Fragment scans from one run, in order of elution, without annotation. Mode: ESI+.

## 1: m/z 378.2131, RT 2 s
97.0785[355]
99.0972[681]
110.9780[252]
115.1398[381]
141.0942[320]
157.0332[533]
248.1504[371]
343.2492[392]
360.2584[742]
361.2690[999]

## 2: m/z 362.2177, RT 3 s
97.1265[124]
99.0388[184]
113.1369[120]
123.0993[100]
157.1366[148]
302.1458[88]
327.2094[109]
343.6888[87]
344.3996[297]
345.2047[999]

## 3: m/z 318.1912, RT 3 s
95.0854[64]
97.0646[443]
99.0440[999]
101.0597[120]
113.0597[102]
115.0754[376]
123.0806[82]
141.0914[72]
157.0861[420]
318.1908[120]

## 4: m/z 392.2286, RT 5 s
97.0898[126]
99.0638[236]
113.0186[224]
127.0188[119]
149.0136[103]
157.1025[245]
357.1489[399]
374.2262[488]
375.1784[999]
392.2239[592]

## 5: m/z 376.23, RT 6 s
97.1345[88]
99.0219[358]
111.0641[60]
113.1269[87]
115.1173[86]
157.0668[524]
169.1655[77]
299.1743[67]
341.1691[460]
359.1908[999]

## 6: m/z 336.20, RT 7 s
99.1239[105]
101.1251[135]
115.0750[130]
123.0677[148]
248.1661[114]
258.1176[86]
301.1663[164]
308.3151[98]
318.2379[999]
319.1450[667]

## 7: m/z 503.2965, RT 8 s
371.2335[150]
373.2151[229]
383.0684[143]
415.1779[189]
443.2519[354]
445.3304[151]
459.3462[162]
468.2121[168]
485.1957[999]
486.3194[951]

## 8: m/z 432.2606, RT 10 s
303.3385[61]
313.2913[67]
345.2804[53]
373.1930[117]
387.3845[57]
389.2342[84]
397.2670[102]
398.1993[113]
415.3252[428]
416.2664[999]

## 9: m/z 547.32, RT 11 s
417.2610[422]
443.3878[152]
449.1814[160]
459.2652[218]
487.2896[359]
489.3967[261]
503.3404[230]
512.3340[355]
529.2274[999]
530.3347[752]

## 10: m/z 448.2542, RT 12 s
97.0839[117]
99.0702[140]
115.0329[150]
123.0487[131]
169.0787[261]
318.2792[283]
371.2590[135]
413.2630[356]
430.4316[272]
431.2377[999]

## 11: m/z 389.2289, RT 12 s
327.1532[48]
329.2063[101]
331.1985[109]
343.2818[84]
345.3610[43]
347.2990[50]
353.3052[59]
354.2797[97]
371.2339[576]
372.1974[999]

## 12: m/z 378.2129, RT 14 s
97.1204[317]
99.0449[551]
111.0687[232]
113.1147[327]
115.0661[444]
157.1350[489]
248.1163[183]
343.1462[261]
360.1526[597]
361.2216[999]

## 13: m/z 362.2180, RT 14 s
97.1093[155]
99.0210[173]
101.0931[127]
111.1095[98]
113.0962[149]
115.0919[114]
327.1441[96]
344.1344[242]
345.1295[999]
362.2182[316]

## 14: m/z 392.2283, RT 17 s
97.0769[178]
99.1068[217]
113.0316[142]
115.0078[118]
149.0485[105]
157.0957[251]
357.2768[386]
374.2806[523]
375.1985[999]
392.2302[632]

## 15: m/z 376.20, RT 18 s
113.1490[77]
115.1034[84]
123.0816[60]
141.1693[66]
157.0784[458]
169.1691[66]
316.2387[82]
341.1992[306]
358.3920[165]
359.2098[999]

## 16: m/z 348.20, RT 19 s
99.1378[93]
113.0326[97]
157.1750[74]
169.1608[101]
229.2798[67]
271.2000[62]
273.1060[72]
313.1493[278]
330.1583[351]
331.1497[999]

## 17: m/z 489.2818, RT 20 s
283.1996[97]
359.1583[178]
401.2221[195]
415.2322[108]
429.3333[142]
431.1747[124]
454.2799[113]
471.2339[750]
472.2217[619]
480.8291[999]

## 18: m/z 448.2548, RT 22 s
99.0092[135]
115.0203[145]
123.0993[134]
157.0885[165]
169.0535[222]
318.1922[288]
371.1985[129]
413.0463[315]
430.3263[245]
431.1878[999]

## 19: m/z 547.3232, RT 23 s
417.2621[585]
449.2700[220]
459.4386[273]
487.3486[334]
503.3976[280]
511.4963[230]
512.3449[574]
528.6250[218]
529.3978[973]
530.3124[999]

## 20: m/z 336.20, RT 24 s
97.0865[176]
222.2635[89]
248.1901[105]
276.1271[106]
278.1899[126]
290.1061[116]
300.1756[107]
301.1435[173]
318.2157[999]
319.1188[580]

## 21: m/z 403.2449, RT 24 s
197.1516[103]
255.1067[106]
271.1185[131]
283.2325[320]
329.2396[271]
343.1556[153]
345.2536[111]
368.3130[103]
385.2372[999]
386.1912[732]

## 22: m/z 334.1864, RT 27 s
97.1352[273]
99.1100[248]
101.0072[262]
113.1355[225]
115.1155[223]
169.2050[190]
171.0526[249]
299.2272[176]
316.2543[442]
317.1685[999]

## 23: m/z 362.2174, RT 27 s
97.0414[97]
99.1132[189]
100.9985[122]
111.1056[89]
113.0632[132]
115.0634[90]
157.0315[145]
327.1461[135]
344.1931[177]
345.1316[999]

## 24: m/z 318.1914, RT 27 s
95.0857[64]
97.0646[450]
99.0439[999]
101.0596[113]
113.0597[109]
115.0753[372]
123.0803[71]
141.0914[76]
157.0860[393]
318.1921[82]

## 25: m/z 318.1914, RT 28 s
95.1165[51]
97.0634[128]
99.0527[150]
109.0857[65]
115.0711[54]
157.0561[300]
169.0641[92]
243.2682[54]
283.1198[92]
301.0652[999]

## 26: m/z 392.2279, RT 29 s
97.0827[118]
99.0930[242]
111.1186[112]
113.0394[216]
115.0651[133]
149.1115[123]
157.1070[259]
357.1320[424]
374.3084[375]
375.1906[999]

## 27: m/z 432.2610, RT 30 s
303.1698[52]
319.1012[49]
321.0006[66]
373.1855[86]
375.1811[87]
387.3434[50]
389.2532[98]
398.3001[112]
415.2018[619]
416.2483[999]

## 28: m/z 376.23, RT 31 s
97.0903[142]
99.0683[370]
113.0611[76]
123.1287[83]
157.0338[532]
169.0875[98]
299.2655[83]
341.1267[416]
358.3231[210]
359.2150[999]

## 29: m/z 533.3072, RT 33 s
343.1390[120]
403.1679[231]
473.2736[150]
475.3138[133]
498.2480[173]
515.2444[609]
516.3051[437]
521.9459[126]
524.7850[685]
533.3098[999]

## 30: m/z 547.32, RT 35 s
417.2137[505]
449.0489[178]
459.3215[262]
487.3614[232]
489.2449[227]
503.2733[176]
512.3084[267]
529.3021[999]
530.2659[721]
538.9202[166]

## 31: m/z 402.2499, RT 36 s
255.1069[244]
271.1874[133]
283.2559[351]
284.3032[160]
329.1830[340]
343.2538[146]
367.4485[145]
368.2237[136]
385.2405[999]
386.2079[797]

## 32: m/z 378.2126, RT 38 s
97.0627[647]
99.0437[731]
101.0730[356]
113.0008[385]
115.1310[514]
157.0160[530]
248.0351[391]
343.2428[327]
360.2927[801]
361.1642[999]

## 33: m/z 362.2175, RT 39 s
97.0635[150]
99.0411[164]
101.1403[116]
113.1403[175]
123.1064[73]
157.1299[134]
215.0851[76]
302.2721[70]
327.2196[143]
345.2003[999]

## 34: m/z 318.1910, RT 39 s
97.0647[425]
99.0440[999]
101.0597[152]
109.0649[60]
113.0598[95]
115.0753[375]
123.0806[68]
141.0913[65]
157.0860[431]
318.1902[77]

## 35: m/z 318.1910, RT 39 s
95.1272[63]
97.0750[143]
99.0574[206]
101.0492[67]
113.1469[60]
115.1264[64]
157.0739[380]
169.0790[96]
283.1184[85]
301.1558[999]

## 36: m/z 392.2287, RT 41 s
97.1342[173]
99.1057[245]
111.1100[124]
113.1162[271]
149.0944[112]
157.0989[247]
329.0926[111]
357.2427[408]
374.3230[648]
375.1626[999]

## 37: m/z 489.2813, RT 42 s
359.2813[148]
401.2202[161]
415.1456[145]
429.1797[210]
431.1710[150]
454.2717[240]
470.7295[169]
471.3647[872]
472.2514[792]
480.8169[999]

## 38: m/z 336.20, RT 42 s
97.0652[575]
99.0442[510]
101.0588[465]
131.0705[436]
138.0924[345]
206.1533[345]
222.1495[412]
244.9155[313]
318.1670[430]
318.2105[999]

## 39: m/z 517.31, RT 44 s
255.0117[272]
327.2027[364]
387.1318[390]
403.3043[234]
429.2216[249]
457.1817[225]
459.3515[247]
482.3044[254]
499.1655[999]
500.2936[973]

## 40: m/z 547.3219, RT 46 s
361.2251[147]
417.2190[427]
449.0906[227]
459.2659[232]
487.2427[309]
489.3450[314]
503.0852[143]
512.2236[418]
529.2355[919]
530.2038[999]

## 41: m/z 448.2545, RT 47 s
97.0911[130]
99.0680[156]
113.0573[126]
115.1106[158]
123.1481[135]
157.1510[198]
169.0519[223]
318.2333[317]
413.2404[336]
431.2823[999]

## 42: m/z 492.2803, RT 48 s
113.1525[167]
123.1109[240]
139.1428[172]
157.1011[233]
362.2440[352]
415.2270[188]
432.3080[429]
457.2823[418]
473.8139[369]
475.3033[999]

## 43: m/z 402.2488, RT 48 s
271.2577[133]
283.2328[331]
326.3217[101]
329.0967[258]
343.2065[162]
367.3863[130]
368.2575[132]
384.3954[161]
385.2991[999]
386.3282[652]

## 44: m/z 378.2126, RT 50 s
97.0780[408]
101.0492[270]
113.1394[364]
115.0828[377]
141.0731[232]
157.0361[485]
248.2006[305]
343.2107[238]
360.2587[749]
361.1896[999]

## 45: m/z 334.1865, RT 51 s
97.1087[446]
109.1117[196]
123.0919[216]
149.1037[216]
157.1499[209]
169.1712[214]
171.1659[344]
299.1581[288]
316.2324[561]
317.2471[999]

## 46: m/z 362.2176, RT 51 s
97.0820[111]
99.0553[184]
113.0332[133]
114.9862[85]
123.1002[76]
157.1841[125]
181.1935[83]
327.1193[103]
344.1597[301]
345.1793[999]

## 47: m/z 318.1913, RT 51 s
97.0646[439]
99.0440[999]
101.0596[120]
113.0600[78]
115.0753[364]
123.0809[82]
141.0911[65]
145.0498[67]
157.0860[366]
318.1909[101]

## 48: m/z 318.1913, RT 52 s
97.1042[124]
99.0727[174]
101.0649[69]
115.1295[70]
157.0494[307]
169.1054[85]
243.1172[76]
283.1012[83]
300.3646[99]
301.2034[999]

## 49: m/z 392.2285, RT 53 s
97.0581[177]
99.1139[243]
111.0907[136]
113.0537[317]
157.0544[322]
329.2838[121]
356.2970[125]
357.1954[436]
374.3388[565]
375.2179[999]

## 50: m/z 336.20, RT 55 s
99.1108[116]
115.0524[110]
123.1496[140]
157.1238[115]
276.1678[229]
278.2679[140]
290.2856[100]
300.1441[116]
318.2244[999]
319.1902[462]

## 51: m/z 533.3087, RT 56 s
343.2076[130]
403.2928[212]
445.3327[114]
459.0105[113]
473.1747[212]
475.2951[183]
498.3068[247]
515.2563[718]
516.3094[490]
524.8608[999]

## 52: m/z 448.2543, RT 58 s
109.0269[126]
115.0567[170]
123.0403[141]
141.0557[140]
157.1022[178]
169.1573[252]
318.1915[320]
413.1879[352]
430.2959[314]
431.2552[999]

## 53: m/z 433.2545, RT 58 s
97.0587[97]
99.0890[181]
113.0432[89]
123.0868[92]
141.0658[88]
157.1006[143]
399.2119[371]
415.3061[94]
416.3950[362]
417.2660[999]

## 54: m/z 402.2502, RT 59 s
283.2534[278]
326.2029[146]
329.3341[252]
343.2329[313]
345.2569[153]
357.4310[191]
367.3669[182]
384.4039[181]
385.2866[999]
386.2360[963]

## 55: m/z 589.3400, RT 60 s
385.1559[205]
401.1729[235]
459.2470[560]
501.3482[243]
515.2765[187]
529.2131[286]
531.3582[228]
554.3484[349]
571.2905[999]
572.4283[488]

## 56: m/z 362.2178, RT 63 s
97.0620[137]
99.1385[136]
101.0715[123]
113.0426[141]
115.0510[67]
123.0709[114]
157.1677[164]
285.2866[67]
327.2231[160]
345.2160[999]

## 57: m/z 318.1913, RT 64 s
97.0892[113]
99.0915[153]
113.0641[67]
115.1376[58]
141.1719[42]
157.0740[354]
169.0986[79]
243.2390[58]
283.1228[105]
301.0661[999]

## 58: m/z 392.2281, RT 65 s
97.1171[242]
99.0504[256]
113.0398[188]
115.0721[178]
157.0551[240]
329.2351[137]
357.1660[310]
374.2886[593]
375.1844[999]
392.2235[768]

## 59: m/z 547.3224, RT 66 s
417.2788[541]
449.0964[134]
459.1552[237]
471.1926[131]
487.3033[284]
489.3195[279]
511.4350[192]
512.3999[408]
529.2444[989]
530.3320[999]

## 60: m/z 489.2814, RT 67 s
359.2729[121]
401.1223[137]
429.2145[91]
431.2795[105]
445.3877[81]
454.2890[156]
471.2793[594]
472.2452[457]
480.7715[518]
489.2786[999]

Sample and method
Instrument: LTQ Velos ETD
Study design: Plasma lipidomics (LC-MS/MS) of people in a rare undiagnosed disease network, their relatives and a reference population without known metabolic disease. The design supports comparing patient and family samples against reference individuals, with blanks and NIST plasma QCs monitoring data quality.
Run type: blank
Method: LC-MS/MS lipidomics positive mode
Project: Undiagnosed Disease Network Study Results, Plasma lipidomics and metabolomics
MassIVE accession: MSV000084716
